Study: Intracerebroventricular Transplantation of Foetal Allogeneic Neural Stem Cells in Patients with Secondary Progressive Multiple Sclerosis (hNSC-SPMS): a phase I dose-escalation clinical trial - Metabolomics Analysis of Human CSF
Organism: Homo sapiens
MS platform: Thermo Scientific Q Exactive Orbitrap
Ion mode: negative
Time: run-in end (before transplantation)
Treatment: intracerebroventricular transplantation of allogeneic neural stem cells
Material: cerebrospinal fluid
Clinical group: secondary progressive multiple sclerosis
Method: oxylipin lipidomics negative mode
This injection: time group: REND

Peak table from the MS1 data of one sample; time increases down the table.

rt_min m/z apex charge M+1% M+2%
4.56 789.4228 1.9e4 1 55 -
4.56 645.3254 1.9e4 - - -
4.56 385.2599 1.9e4 - - -
4.56 396.1458 1.8e4 - - -
4.57 289.9369 2.3e4 - - -
4.57 612.3310 2.1e4 - - -
4.57 201.1126 1.8e4 - - -
4.57 321.2104 2.1e4 - - -
4.57 405.0349 2.0e4 - - -
4.57 485.0200 1.9e4 - - -
4.58 305.1759 1.8e5 1 20 -
4.58 407.2569 1.5e5 1 26 31
4.58 160.8917 4.0e4 - - -
4.58 283.2643 3.5e4 - - -
4.58 179.0556 2.7e4 - - -
4.58 138.0549 2.7e4 - - -
4.58 323.1898 2.4e4 - - -
4.58 169.0972 2.4e4 - - -
4.58 373.1631 2.2e4 - - -
4.58 564.3308 2.0e4 - - -
4.58 202.9390 1.9e4 - - -
4.59 115.9194 2.2e5 - - -
4.59 192.9280 1.9e4 - - -
4.59 297.2435 1.3e5 1 18 -
4.59 409.2726 8.7e4 - - -
4.59 411.2694 2.6e4 - - -
4.59 222.6798 2.3e4 - - -
4.59 242.9432 2.1e4 - - -
4.60 226.0289 1.8e4 - - -
4.61 503.2861 2.8e4 - - -
4.61 307.0472 2.8e4 - - -
4.61 295.2279 3.6e4 - - -
4.61 291.0161 2.1e4 - - -
4.62 301.0408 3.0e4 - - -
4.62 204.9398 2.3e4 - - -
4.62 199.1697 2.2e4 - - -
4.63 243.1963 1.1e5 1 12 -
4.63 300.0433 1.0e5 - - -
4.63 407.1452 7.1e4 - - -
4.63 316.0570 7.1e4 - - -
